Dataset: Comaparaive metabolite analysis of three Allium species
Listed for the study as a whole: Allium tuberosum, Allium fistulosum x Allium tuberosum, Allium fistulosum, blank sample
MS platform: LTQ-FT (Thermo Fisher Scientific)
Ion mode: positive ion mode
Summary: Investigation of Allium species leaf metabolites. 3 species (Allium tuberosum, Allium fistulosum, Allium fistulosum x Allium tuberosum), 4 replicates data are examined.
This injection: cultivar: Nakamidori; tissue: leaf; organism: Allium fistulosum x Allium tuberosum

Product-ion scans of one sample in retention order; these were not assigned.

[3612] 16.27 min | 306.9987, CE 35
mass=130.0636, height=31; mass=187.1990, height=9; mass=224.1383, height=7; mass=243.9747, height=7; mass=249.0539, height=9; mass=261.1738, height=23; mass=262.8782, height=21; mass=265.2557, height=14; mass=265.9250, height=100; mass=279.1576, height=9; mass=279.9760, height=15; mass=284.0472, height=6; mass=285.1873, height=7; mass=289.1599, height=35; mass=291.0923, height=6; mass=297.1539, height=7; mass=298.0607, height=13; mass=298.7202, height=44

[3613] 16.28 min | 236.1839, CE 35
mass=86.0750, height=100; mass=151.0867, height=3; mass=166.1643, height=54; mass=190.1125, height=1; mass=218.0398, height=1; mass=221.2056, height=3

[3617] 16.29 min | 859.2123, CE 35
mass=287.1310, height=100; mass=311.1122, height=2; mass=329.1363, height=6; mass=353.2165, height=2; mass=431.2615, height=3; mass=449.1254, height=62; mass=473.2592, height=1; mass=491.1262, height=2; mass=517.1179, height=6; mass=534.4517, height=3; mass=535.1395, height=15; mass=611.1013, height=55; mass=679.1602, height=4; mass=696.9991, height=53; mass=841.1768, height=1

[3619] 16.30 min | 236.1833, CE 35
mass=87.1201, height=100; mass=151.1995, height=7; mass=166.1296, height=93; mass=218.1028, height=1; mass=221.1769, height=4

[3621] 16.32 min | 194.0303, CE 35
mass=105.0188, height=6; mass=151.9855, height=100; mass=176.7658, height=6

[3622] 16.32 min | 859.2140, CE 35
mass=287.1101, height=100; mass=311.0850, height=1; mass=329.1440, height=7; mass=431.0946, height=2; mass=449.0562, height=62; mass=491.0619, height=4; mass=517.1205, height=7; mass=534.9885, height=15; mass=611.1290, height=55; mass=679.1403, height=4; mass=696.9327, height=47; mass=841.1463, height=2

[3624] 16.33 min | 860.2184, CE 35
mass=287.0424, height=100; mass=288.1464, height=40; mass=329.1462, height=10; mass=430.9814, height=2; mass=449.0775, height=55; mass=450.2115, height=24; mass=491.3795, height=3; mass=500.1431, height=2; mass=516.9736, height=3; mass=534.9845, height=10; mass=536.1041, height=5; mass=610.4681, height=2; mass=611.0961, height=38; mass=612.0394, height=23; mass=678.9536, height=2; mass=680.1290, height=6; mass=697.0317, height=42; mass=698.0253, height=31

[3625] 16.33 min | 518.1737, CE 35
mass=151.9822, height=13; mass=194.0355, height=100; mass=500.0743, height=1; mass=503.0831, height=2

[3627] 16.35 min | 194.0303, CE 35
mass=105.0229, height=5; mass=151.9400, height=100; mass=176.7504, height=7

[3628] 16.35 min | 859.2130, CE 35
mass=287.1285, height=100; mass=311.1516, height=1; mass=329.1960, height=8; mass=353.1600, height=2; mass=431.1566, height=2; mass=449.0451, height=55; mass=491.2203, height=3; mass=517.1204, height=6; mass=535.0626, height=15; mass=611.0944, height=49; mass=679.0612, height=3; mass=696.9358, height=50; mass=840.8994, height=1

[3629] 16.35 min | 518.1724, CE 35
mass=152.0495, height=13; mass=193.9841, height=100; mass=499.9274, height=3; mass=502.4183, height=1; mass=503.0483, height=2

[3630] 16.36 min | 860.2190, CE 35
mass=287.0980, height=100; mass=288.1808, height=2; mass=311.2018, height=1; mass=329.1785, height=8; mass=431.2061, height=2; mass=449.0438, height=54; mass=449.9871, height=2; mass=491.1502, height=3; mass=499.1542, height=1; mass=517.0912, height=7; mass=535.0069, height=16; mass=593.1278, height=1; mass=610.9877, height=52; mass=612.0783, height=2; mass=679.1872, height=4; mass=696.9153, height=51; mass=698.0495, height=4; mass=840.9478, height=1

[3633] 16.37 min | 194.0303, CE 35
mass=104.9791, height=6; mass=151.9966, height=100; mass=177.0131, height=5

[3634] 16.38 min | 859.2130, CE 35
mass=287.0878, height=100; mass=311.0379, height=1; mass=329.1656, height=8; mass=431.2114, height=2; mass=449.1646, height=56; mass=491.2238, height=3; mass=517.0443, height=4; mass=535.0570, height=12; mass=611.0043, height=46; mass=679.1781, height=3; mass=696.9261, height=49

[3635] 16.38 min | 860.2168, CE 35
mass=287.1198, height=100; mass=329.1246, height=7; mass=353.0631, height=1; mass=431.1154, height=4; mass=449.0644, height=53; mass=450.0339, height=2; mass=491.1152, height=3; mass=517.1735, height=6; mass=535.0583, height=16; mass=557.2657, height=1; mass=611.1001, height=57; mass=612.0977, height=1; mass=653.1204, height=1; mass=660.9172, height=1; mass=678.9966, height=2; mass=696.9508, height=50; mass=698.0368, height=2; mass=841.1414, height=2

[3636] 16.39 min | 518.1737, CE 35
mass=152.0512, height=13; mass=194.0167, height=100; mass=356.2311, height=1; mass=385.1954, height=1; mass=436.7312, height=1; mass=472.2194, height=1; mass=476.8361, height=1; mass=499.4688, height=2; mass=500.2766, height=2; mass=501.9863, height=2; mass=503.0093, height=4; mass=508.8815, height=1

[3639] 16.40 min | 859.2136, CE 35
mass=287.0823, height=100; mass=311.0992, height=1; mass=329.1727, height=6; mass=353.1774, height=1; mass=431.1642, height=3; mass=449.0193, height=54; mass=491.1132, height=3; mass=517.2147, height=5; mass=534.9815, height=14; mass=593.0766, height=1; mass=611.0364, height=43; mass=679.0867, height=3; mass=696.4061, height=3; mass=697.0692, height=43

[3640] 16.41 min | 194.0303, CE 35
mass=105.0585, height=6; mass=152.0154, height=100

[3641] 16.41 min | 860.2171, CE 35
mass=287.0878, height=100; mass=288.0877, height=35; mass=329.1202, height=8; mass=431.2216, height=3; mass=432.3063, height=2; mass=449.0635, height=54; mass=450.1290, height=26; mass=491.1309, height=3; mass=517.2430, height=3; mass=518.2418, height=3; mass=535.0206, height=15; mass=535.9593, height=7; mass=594.3702, height=2; mass=611.0427, height=35; mass=612.0258, height=36; mass=680.1691, height=4; mass=696.9572, height=31; mass=697.9737, height=29

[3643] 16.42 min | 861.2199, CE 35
mass=287.0400, height=100; mass=288.0663, height=56; mass=289.2306, height=13; mass=329.1964, height=8; mass=449.0737, height=36; mass=450.0460, height=44; mass=451.0907, height=17; mass=518.1474, height=8; mass=535.0131, height=11; mass=536.0828, height=11; mass=537.1118, height=6; mass=611.2021, height=27; mass=612.1594, height=41; mass=613.0156, height=19; mass=681.2404, height=8; mass=696.9243, height=18; mass=697.9828, height=56; mass=699.0517, height=18

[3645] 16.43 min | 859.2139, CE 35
mass=287.1074, height=100; mass=311.1651, height=1; mass=329.0815, height=7; mass=353.1486, height=1; mass=431.1519, height=4; mass=449.0352, height=55; mass=491.1235, height=3; mass=499.0170, height=1; mass=517.1595, height=6; mass=535.0747, height=11; mass=611.0220, height=46; mass=679.1487, height=2; mass=697.0301, height=48; mass=841.2699, height=1

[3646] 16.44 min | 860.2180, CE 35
mass=287.1167, height=100; mass=288.1455, height=26; mass=329.1147, height=7; mass=330.1501, height=3; mass=431.0817, height=2; mass=449.1010, height=45; mass=450.1931, height=23; mass=491.1909, height=3; mass=517.0981, height=3; mass=518.1009, height=2; mass=534.9968, height=16; mass=536.1332, height=6; mass=593.2281, height=2; mass=611.0172, height=40; mass=612.1517, height=27; mass=679.1948, height=2; mass=696.9501, height=35; mass=698.0427, height=27

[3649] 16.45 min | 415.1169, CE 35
mass=122.0487, height=10; mass=163.1405, height=2; mass=235.1109, height=24; mass=239.8297, height=1; mass=247.0945, height=4; mass=253.0110, height=100; mass=268.1921, height=4; mass=276.1094, height=1; mass=284.1243, height=66; mass=294.0347, height=17; mass=379.1346, height=1; mass=397.2414, height=4

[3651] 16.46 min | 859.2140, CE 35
mass=287.1143, height=100; mass=311.0384, height=2; mass=329.1629, height=6; mass=353.1785, height=1; mass=431.1746, height=2; mass=449.0760, height=54; mass=491.2058, height=2; mass=517.1182, height=5; mass=535.0702, height=11; mass=557.1657, height=1; mass=611.0536, height=50; mass=679.1917, height=3; mass=697.0447, height=46

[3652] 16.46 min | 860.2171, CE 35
mass=287.1192, height=100; mass=288.1497, height=31; mass=329.1960, height=5; mass=330.1756, height=2; mass=431.0152, height=2; mass=449.0407, height=46; mass=450.1258, height=19; mass=491.0881, height=3; mass=517.1614, height=3; mass=518.1840, height=3; mass=535.0941, height=10; mass=536.0893, height=6; mass=556.9735, height=2; mass=611.0421, height=42; mass=612.1235, height=21; mass=679.0202, height=5; mass=696.9756, height=45; mass=698.0533, height=17

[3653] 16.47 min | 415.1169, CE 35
mass=122.0177, height=10; mass=163.0290, height=1; mass=235.0937, height=25; mass=247.1239, height=6; mass=252.9958, height=100; mass=268.1095, height=3; mass=276.1187, height=1; mass=284.0442, height=66; mass=294.0973, height=22; mass=379.0060, height=2; mass=396.2197, height=1; mass=397.1140, height=4

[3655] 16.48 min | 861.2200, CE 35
mass=287.1099, height=100; mass=288.1027, height=53; mass=289.2118, height=24; mass=329.1830, height=5; mass=331.2442, height=7; mass=449.0847, height=24; mass=450.1639, height=31; mass=451.1485, height=22; mass=535.0095, height=7; mass=536.2161, height=13; mass=537.1631, height=5; mass=611.0832, height=25; mass=612.1085, height=37; mass=613.0529, height=29; mass=697.0478, height=11; mass=697.9835, height=44; mass=698.9933, height=31; mass=825.0562, height=4

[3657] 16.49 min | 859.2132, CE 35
mass=287.1306, height=100; mass=311.1320, height=1; mass=329.1487, height=7; mass=353.0854, height=1; mass=431.1268, height=2; mass=449.0190, height=53; mass=491.1324, height=3; mass=498.8781, height=1; mass=517.1668, height=5; mass=534.9847, height=12; mass=593.1353, height=1; mass=611.0209, height=43; mass=679.2547, height=3; mass=696.4575, height=4; mass=697.0865, height=40; mass=840.8259, height=1

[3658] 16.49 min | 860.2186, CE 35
mass=287.1002, height=100; mass=288.1682, height=12; mass=329.1046, height=8; mass=353.1968, height=2; mass=431.2209, height=3; mass=449.0579, height=57; mass=450.0401, height=10; mass=491.1875, height=2; mass=517.0400, height=4; mass=518.0594, height=2; mass=535.0547, height=13; mass=535.9847, height=2; mass=611.0674, height=44; mass=612.1192, height=14; mass=653.1092, height=1; mass=679.0496, height=3; mass=696.9699, height=46; mass=698.0203, height=12

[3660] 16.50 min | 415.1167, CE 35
mass=121.9979, height=11; mass=235.1554, height=26; mass=247.1665, height=6; mass=252.9778, height=100; mass=268.2064, height=1; mass=276.1783, height=1; mass=284.0291, height=63; mass=294.0925, height=20; mass=379.0460, height=2; mass=397.2216, height=4

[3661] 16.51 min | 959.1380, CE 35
mass=363.2325, height=56; mass=375.3440, height=55; mass=485.5402, height=19; mass=513.8977, height=27; mass=630.5443, height=14; mass=662.8307, height=36; mass=696.0509, height=18; mass=705.0276, height=89; mass=746.3922, height=56; mass=780.3611, height=65; mass=790.8025, height=16; mass=794.9297, height=29; mass=796.3597, height=100; mass=860.6366, height=82; mass=869.6481, height=47; mass=880.0342, height=73; mass=923.2908, height=27; mass=931.1826, height=49

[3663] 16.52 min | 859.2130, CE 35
mass=287.1069, height=100; mass=329.0923, height=6; mass=353.0657, height=1; mass=395.1946, height=1; mass=431.2426, height=2; mass=449.0815, height=55; mass=491.2351, height=4; mass=517.2150, height=4; mass=534.9952, height=17; mass=593.1215, height=1; mass=611.0962, height=48; mass=679.1502, height=4; mass=697.0703, height=49

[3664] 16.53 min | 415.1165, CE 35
mass=122.1205, height=11; mass=235.0887, height=29; mass=247.1018, height=4; mass=253.0284, height=100; mass=276.1484, height=1; mass=284.0937, height=62; mass=294.0595, height=17; mass=379.0718, height=1; mass=397.1471, height=3; mass=404.0205, height=1

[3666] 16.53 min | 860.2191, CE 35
mass=287.1487, height=100; mass=288.1518, height=45; mass=329.2171, height=7; mass=431.1786, height=2; mass=449.0078, height=38; mass=450.1357, height=35; mass=492.1984, height=3; mass=517.0616, height=5; mass=518.1143, height=2; mass=534.8750, height=7; mass=536.0148, height=19; mass=610.9615, height=38; mass=612.1025, height=35; mass=680.3074, height=4; mass=697.0280, height=30; mass=698.1053, height=42; mass=807.3335, height=2; mass=841.9948, height=3

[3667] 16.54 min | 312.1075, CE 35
mass=150.0542, height=3; mass=177.0717, height=8; mass=182.1042, height=4; mass=204.0069, height=17; mass=205.9776, height=9; mass=210.0823, height=4; mass=211.1506, height=5; mass=246.0602, height=49; mass=247.3076, height=8; mass=248.0844, height=28; mass=249.1111, height=3; mass=266.1113, height=8; mass=269.9395, height=25; mass=284.0269, height=100; mass=293.1106, height=4; mass=294.0513, height=8; mass=296.0787, height=10; mass=297.0193, height=8

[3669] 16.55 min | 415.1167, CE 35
mass=122.0649, height=11; mass=230.9403, height=1; mass=235.1240, height=24; mass=247.1285, height=7; mass=253.0426, height=100; mass=276.0909, height=2; mass=284.1682, height=66; mass=294.1158, height=19; mass=379.0248, height=1; mass=397.1115, height=2; mass=404.1300, height=2

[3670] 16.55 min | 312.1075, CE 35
mass=114.0931, height=7; mass=150.0168, height=6; mass=177.0197, height=5; mass=203.9967, height=14; mass=205.8680, height=10; mass=210.2600, height=5; mass=211.0622, height=4; mass=246.0779, height=45; mass=247.0119, height=5; mass=247.9964, height=23; mass=249.0355, height=4; mass=264.1298, height=4; mass=266.1553, height=5; mass=269.9592, height=24; mass=283.9528, height=100; mass=293.8195, height=13; mass=296.0479, height=11; mass=296.9387, height=8

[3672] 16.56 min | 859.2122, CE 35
mass=287.0207, height=100; mass=329.1798, height=8; mass=352.8943, height=2; mass=431.3140, height=3; mass=449.0725, height=54; mass=491.1942, height=4; mass=517.2780, height=4; mass=535.0997, height=11; mass=611.1205, height=43; mass=679.1584, height=3; mass=697.0892, height=61; mass=709.3831, height=2; mass=728.4487, height=2; mass=738.9703, height=2; mass=763.3373, height=2; mass=772.8810, height=3; mass=840.2410, height=2; mass=841.0211, height=2

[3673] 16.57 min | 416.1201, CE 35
mass=122.1107, height=12; mass=123.1084, height=4; mass=235.1184, height=17; mass=236.1969, height=40; mass=244.0179, height=3; mass=248.0996, height=8; mass=252.9862, height=60; mass=253.9901, height=100; mass=277.1174, height=4; mass=284.0944, height=61; mass=285.1058, height=63; mass=294.1910, height=13; mass=295.1965, height=34; mass=347.9565, height=5; mass=373.9698, height=3; mass=398.0819, height=5; mass=404.0862, height=3; mass=407.0503, height=6

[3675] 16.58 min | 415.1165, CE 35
mass=122.0687, height=12; mass=235.1310, height=23; mass=247.1326, height=4; mass=253.1125, height=100; mass=276.1689, height=1; mass=284.1011, height=66; mass=294.2050, height=19; mass=397.2029, height=3

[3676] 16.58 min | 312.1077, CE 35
mass=150.0997, height=3; mass=177.0970, height=3; mass=204.0532, height=16; mass=205.9897, height=8; mass=209.1090, height=5; mass=210.0891, height=4; mass=211.1380, height=5; mass=246.0788, height=49; mass=247.0733, height=6; mass=248.0829, height=20; mass=264.0379, height=3; mass=266.0126, height=11; mass=270.0398, height=24; mass=271.1176, height=6; mass=284.0064, height=100; mass=294.1190, height=11; mass=296.1484, height=7; mass=297.0532, height=7

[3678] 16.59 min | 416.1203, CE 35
mass=122.0963, height=16; mass=123.0615, height=4; mass=235.1744, height=33; mass=236.1323, height=45; mass=248.1269, height=8; mass=253.0400, height=76; mass=254.1130, height=100; mass=262.1667, height=6; mass=284.0656, height=59; mass=285.0862, height=67; mass=294.1498, height=12; mass=295.0983, height=31; mass=348.0212, height=4; mass=378.4678, height=7; mass=384.1967, height=4; mass=397.3709, height=11; mass=398.1351, height=15; mass=407.0053, height=6

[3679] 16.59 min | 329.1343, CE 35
mass=225.1626, height=11; mass=250.8680, height=7; mass=252.9665, height=22; mass=254.1722, height=9; mass=263.2169, height=9; mass=269.0366, height=15; mass=273.3376, height=7; mass=283.1560, height=14; mass=283.9406, height=14; mass=284.8092, height=10; mass=286.0141, height=33; mass=287.9454, height=8; mass=297.2261, height=10; mass=301.1230, height=9; mass=310.9643, height=100; mass=313.1061, height=23; mass=314.9276, height=19; mass=322.8672, height=10

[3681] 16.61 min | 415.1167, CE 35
mass=121.9859, height=10; mass=235.1014, height=24; mass=247.0617, height=4; mass=252.9491, height=100; mass=276.1476, height=2; mass=284.0389, height=64; mass=294.1262, height=21; mass=379.2104, height=1; mass=397.2096, height=3

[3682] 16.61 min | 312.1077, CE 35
mass=132.0718, height=5; mass=150.1041, height=8; mass=177.0558, height=5; mass=203.9152, height=13; mass=206.0005, height=6; mass=209.0584, height=3; mass=210.0279, height=4; mass=211.1057, height=7; mass=246.0448, height=43; mass=247.0696, height=6; mass=248.0631, height=28; mass=249.1046, height=4; mass=266.1010, height=5; mass=270.0841, height=26; mass=284.0074, height=100; mass=294.0206, height=14; mass=296.0587, height=12; mass=297.0637, height=10

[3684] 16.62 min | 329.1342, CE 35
mass=225.7959, height=11; mass=250.8077, height=28; mass=252.9977, height=34; mass=268.9258, height=12; mass=270.7465, height=12; mass=283.0509, height=54; mass=284.0307, height=14; mass=285.0304, height=35; mass=286.1608, height=25; mass=286.8956, height=12; mass=291.0500, height=23; mass=292.0223, height=11; mass=306.7319, height=21; mass=310.9904, height=100; mass=312.0553, height=16; mass=313.1566, height=22; mass=314.7478, height=13; mass=320.1260, height=18

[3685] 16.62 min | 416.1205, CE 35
mass=122.0247, height=12; mass=236.0526, height=64; mass=244.0574, height=38; mass=253.0573, height=36; mass=254.1085, height=78; mass=262.1694, height=12; mass=284.0245, height=39; mass=285.1520, height=48; mass=295.2850, height=12; mass=348.0405, height=21; mass=370.2139, height=12; mass=374.3159, height=14; mass=377.9911, height=13; mass=384.2936, height=20; mass=396.3245, height=56; mass=397.4092, height=60; mass=398.1213, height=48; mass=407.0268, height=100

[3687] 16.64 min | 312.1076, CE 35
mass=114.1546, height=5; mass=132.1365, height=5; mass=150.0151, height=6; mass=203.9727, height=15; mass=206.0677, height=8; mass=210.0970, height=4; mass=246.0026, height=49; mass=246.9897, height=6; mass=248.1127, height=31; mass=249.0058, height=6; mass=266.0722, height=5; mass=270.0262, height=31; mass=281.9225, height=6; mass=284.0877, height=100; mass=294.0724, height=9; mass=296.0513, height=10; mass=296.9245, height=12; mass=303.1342, height=6

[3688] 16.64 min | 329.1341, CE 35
mass=150.1293, height=11; mass=186.8509, height=10; mass=247.7997, height=13; mass=250.9163, height=32; mass=252.9653, height=36; mass=284.1719, height=14; mass=285.1290, height=16; mass=286.2565, height=11; mass=287.8065, height=11; mass=291.2620, height=11; mass=298.9058, height=10; mass=300.9243, height=17; mass=305.7098, height=12; mass=311.2127, height=97; mass=311.9643, height=100; mass=313.0310, height=14; mass=319.8196, height=22; mass=320.7083, height=22

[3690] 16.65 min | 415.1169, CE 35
mass=122.0621, height=11; mass=161.9822, height=1; mass=163.1354, height=1; mass=231.0317, height=2; mass=235.1071, height=28; mass=247.0776, height=5; mass=252.9886, height=100; mass=276.0200, height=2; mass=284.0302, height=73; mass=294.0492, height=19; mass=300.1443, height=3; mass=346.9017, height=1; mass=369.0638, height=2; mass=378.1768, height=1; mass=396.2785, height=4; mass=397.0877, height=6; mass=399.9392, height=1; mass=406.1899, height=2

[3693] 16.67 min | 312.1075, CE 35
mass=132.1157, height=9; mass=150.0814, height=18; mass=177.0257, height=5; mass=204.0555, height=19; mass=206.1138, height=6; mass=208.1866, height=4; mass=211.0565, height=5; mass=246.0429, height=50; mass=247.0378, height=7; mass=248.0685, height=23; mass=249.2103, height=4; mass=266.0883, height=5; mass=269.9134, height=27; mass=284.0468, height=100; mass=294.0725, height=10; mass=296.0373, height=7; mass=297.0257, height=11; mass=302.7981, height=4

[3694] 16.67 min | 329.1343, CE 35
mass=128.9931, height=16; mass=213.0642, height=17; mass=230.7800, height=22; mass=250.9905, height=17; mass=252.9763, height=17; mass=268.9423, height=19; mass=272.8685, height=17; mass=281.1748, height=17; mass=283.0477, height=52; mass=284.0090, height=20; mass=288.0166, height=27; mass=291.2866, height=18; mass=305.6837, height=22; mass=311.0212, height=100; mass=313.0865, height=25; mass=319.6631, height=30; mass=320.2873, height=30; mass=320.9030, height=17

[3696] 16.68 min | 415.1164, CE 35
mass=122.0698, height=5; mass=231.1160, height=9; mass=235.0860, height=35; mass=252.9883, height=100; mass=284.0679, height=70; mass=294.1604, height=29; mass=299.3541, height=8; mass=300.2412, height=5; mass=315.0460, height=21; mass=326.9891, height=10; mass=340.9504, height=8; mass=357.0439, height=6; mass=369.1537, height=7; mass=384.1461, height=9; mass=385.0549, height=5; mass=394.2284, height=9; mass=397.1935, height=26; mass=405.6652, height=10

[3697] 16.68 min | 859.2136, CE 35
mass=287.1199, height=100; mass=329.1328, height=6; mass=426.6890, height=8; mass=448.8911, height=45; mass=547.2668, height=8; mass=578.8757, height=7; mass=607.1095, height=6; mass=611.0876, height=76; mass=652.8211, height=6; mass=667.0659, height=5; mass=696.8453, height=62; mass=728.7701, height=6; mass=771.2559, height=5; mass=784.7865, height=32; mass=812.3596, height=16; mass=828.7410, height=5; mass=840.4944, height=6; mass=841.2997, height=7

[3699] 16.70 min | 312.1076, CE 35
mass=132.1694, height=5; mass=149.9221, height=9; mass=177.0765, height=7; mass=204.0390, height=15; mass=206.0376, height=6; mass=209.1406, height=3; mass=210.1036, height=6; mass=211.1642, height=6; mass=246.0251, height=42; mass=247.0577, height=5; mass=248.1201, height=21; mass=249.1042, height=5; mass=266.0737, height=4; mass=269.9442, height=28; mass=284.0481, height=100; mass=294.1127, height=14; mass=296.0421, height=4; mass=297.0199, height=9

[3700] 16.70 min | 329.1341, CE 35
mass=150.1974, height=10; mass=175.0609, height=7; mass=203.1622, height=8; mass=251.0467, height=10; mass=252.9887, height=22; mass=279.1459, height=7; mass=283.0770, height=21; mass=285.2010, height=12; mass=286.1648, height=9; mass=286.9809, height=13; mass=287.8392, height=21; mass=291.3268, height=10; mass=301.1397, height=6; mass=311.1975, height=100; mass=311.9906, height=57; mass=313.1062, height=12; mass=319.7885, height=10; mass=320.7551, height=14

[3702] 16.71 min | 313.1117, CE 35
mass=205.1301, height=26; mass=211.1813, height=10; mass=247.0836, height=30; mass=248.2395, height=10; mass=249.1519, height=21; mass=250.0832, height=15; mass=256.1800, height=20; mass=267.1990, height=13; mass=270.0503, height=9; mass=270.7928, height=21; mass=271.9604, height=9; mass=284.2556, height=15; mass=285.0509, height=100; mass=285.9443, height=9; mass=295.1309, height=27; mass=296.1966, height=18; mass=297.1132, height=22; mass=297.9731, height=12

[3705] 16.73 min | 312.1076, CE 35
mass=132.1768, height=5; mass=149.9917, height=8; mass=177.0039, height=4; mass=203.9653, height=13; mass=205.9097, height=10; mass=210.1157, height=5; mass=211.1112, height=6; mass=246.0240, height=36; mass=247.0079, height=6; mass=248.0298, height=27; mass=249.0061, height=4; mass=266.0316, height=6; mass=270.0190, height=32; mass=284.0287, height=100; mass=294.0716, height=21; mass=295.1326, height=4; mass=296.0540, height=9; mass=296.9746, height=6

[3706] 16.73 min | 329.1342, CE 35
mass=129.0301, height=18; mass=250.9850, height=30; mass=252.9828, height=67; mass=268.9583, height=24; mass=283.0380, height=97; mass=284.9921, height=41; mass=285.8456, height=37; mass=286.7870, height=17; mass=287.8086, height=22; mass=291.0747, height=26; mass=297.0756, height=20; mass=301.0910, height=39; mass=306.9030, height=25; mass=311.0263, height=100; mass=311.8669, height=41; mass=313.0533, height=60; mass=319.9552, height=66; mass=320.6990, height=20

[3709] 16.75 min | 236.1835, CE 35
mass=86.0842, height=100; mass=87.0779, height=55; mass=151.1528, height=5; mass=166.1575, height=54; mass=220.8421, height=2

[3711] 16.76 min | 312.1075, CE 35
mass=132.1505, height=4; mass=150.0639, height=9; mass=176.9152, height=7; mass=203.9629, height=10; mass=205.9938, height=4; mass=210.2226, height=4; mass=211.1645, height=4; mass=226.7607, height=4; mass=246.0887, height=49; mass=248.0418, height=22; mass=249.1576, height=5; mass=266.2151, height=7; mass=269.2799, height=4; mass=269.9981, height=26; mass=284.0279, height=100; mass=293.9536, height=17; mass=296.0055, height=6; mass=297.1028, height=7

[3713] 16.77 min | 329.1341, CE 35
mass=174.9936, height=23; mass=238.9505, height=19; mass=251.0317, height=64; mass=252.8942, height=71; mass=260.2146, height=15; mass=268.9913, height=24; mass=283.3148, height=91; mass=285.1163, height=32; mass=286.1080, height=23; mass=287.9700, height=55; mass=289.0704, height=18; mass=305.9611, height=24; mass=308.2157, height=29; mass=311.0240, height=100; mass=311.9846, height=71; mass=313.0735, height=27; mass=319.8018, height=75; mass=320.6857, height=32

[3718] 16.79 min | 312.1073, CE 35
mass=114.1529, height=6; mass=150.0520, height=6; mass=176.9324, height=4; mass=204.0156, height=14; mass=206.0305, height=7; mass=210.2228, height=3; mass=211.1051, height=5; mass=246.1088, height=45; mass=247.0878, height=12; mass=248.0795, height=23; mass=249.0215, height=9; mass=263.7400, height=4; mass=265.7547, height=4; mass=269.9952, height=24; mass=283.9832, height=100; mass=293.9860, height=14; mass=296.0042, height=9; mass=296.8932, height=6

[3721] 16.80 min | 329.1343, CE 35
mass=122.0452, height=16; mass=175.0278, height=28; mass=187.2224, height=16; mass=242.8533, height=13; mass=250.9783, height=37; mass=252.8970, height=100; mass=283.2692, height=53; mass=284.2021, height=16; mass=285.0699, height=57; mass=286.0024, height=29; mass=287.8789, height=76; mass=291.2723, height=26; mass=298.9942, height=23; mass=301.1324, height=43; mass=306.3601, height=17; mass=311.1110, height=100; mass=311.9251, height=19; mass=319.7736, height=55

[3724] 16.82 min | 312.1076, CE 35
mass=114.1303, height=7; mass=150.0828, height=5; mass=177.0487, height=4; mass=204.0964, height=14; mass=206.0819, height=4; mass=210.0368, height=5; mass=211.1592, height=7; mass=246.1528, height=38; mass=247.1402, height=6; mass=248.1441, height=21; mass=266.1033, height=4; mass=270.0582, height=20; mass=284.0502, height=100; mass=293.3353, height=3; mass=294.0556, height=12; mass=295.9901, height=8; mass=297.0181, height=9; mass=302.8897, height=3

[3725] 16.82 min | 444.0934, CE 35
mass=179.1526, height=1; mass=217.1970, height=3; mass=219.0724, height=18; mass=251.1023, height=8; mass=314.9245, height=20; mass=330.1280, height=1; mass=348.0732, height=70; mass=369.0746, height=2; mass=380.0590, height=100; mass=398.0869, height=1

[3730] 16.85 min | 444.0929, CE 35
mass=217.0813, height=2; mass=219.1630, height=18; mass=251.0318, height=6; mass=314.9850, height=22; mass=348.2157, height=76; mass=368.9135, height=1; mass=380.0457, height=100; mass=398.1803, height=1; mass=425.9892, height=1

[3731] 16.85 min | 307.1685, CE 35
mass=173.9705, height=1; mass=215.1512, height=34; mass=243.1389, height=100; mass=244.0252, height=1; mass=261.0515, height=2; mass=262.1801, height=7; mass=265.9548, height=18; mass=289.1482, height=2

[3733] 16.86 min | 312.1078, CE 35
mass=114.0539, height=9; mass=176.9197, height=6; mass=204.0882, height=16; mass=205.9590, height=8; mass=210.2463, height=5; mass=211.1505, height=5; mass=246.0360, height=42; mass=247.0892, height=7; mass=248.0614, height=22; mass=266.1589, height=6; mass=269.9843, height=22; mass=271.0820, height=4; mass=281.7784, height=4; mass=284.0096, height=100; mass=294.0066, height=8; mass=296.1569, height=8; mass=297.0197, height=6; mass=302.8731, height=4

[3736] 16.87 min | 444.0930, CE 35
mass=217.0624, height=2; mass=219.1697, height=20; mass=251.0151, height=6; mass=306.1854, height=1; mass=314.9592, height=17; mass=330.2256, height=1; mass=348.1213, height=70; mass=368.9078, height=2; mass=380.0336, height=100; mass=426.0359, height=1

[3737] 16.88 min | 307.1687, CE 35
mass=134.1231, height=1; mass=174.0775, height=1; mass=215.2009, height=37; mass=243.1355, height=100; mass=261.0632, height=1; mass=262.0876, height=8; mass=265.9111, height=12; mass=289.2437, height=1

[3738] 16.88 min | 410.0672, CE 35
mass=158.9252, height=3; mass=230.9128, height=14; mass=248.0652, height=100; mass=289.9763, height=5; mass=326.1558, height=1; mass=341.9353, height=7; mass=374.0796, height=7; mass=392.2039, height=19; mass=400.4570, height=1

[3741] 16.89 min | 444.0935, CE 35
mass=201.9963, height=1; mass=217.2180, height=2; mass=219.1020, height=22; mass=251.0674, height=7; mass=314.9138, height=19; mass=348.1480, height=71; mass=369.1280, height=1; mass=380.0356, height=100

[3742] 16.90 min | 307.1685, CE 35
mass=215.1691, height=37; mass=243.1443, height=100; mass=261.0987, height=1; mass=262.1580, height=8; mass=265.8732, height=10; mass=289.1511, height=1
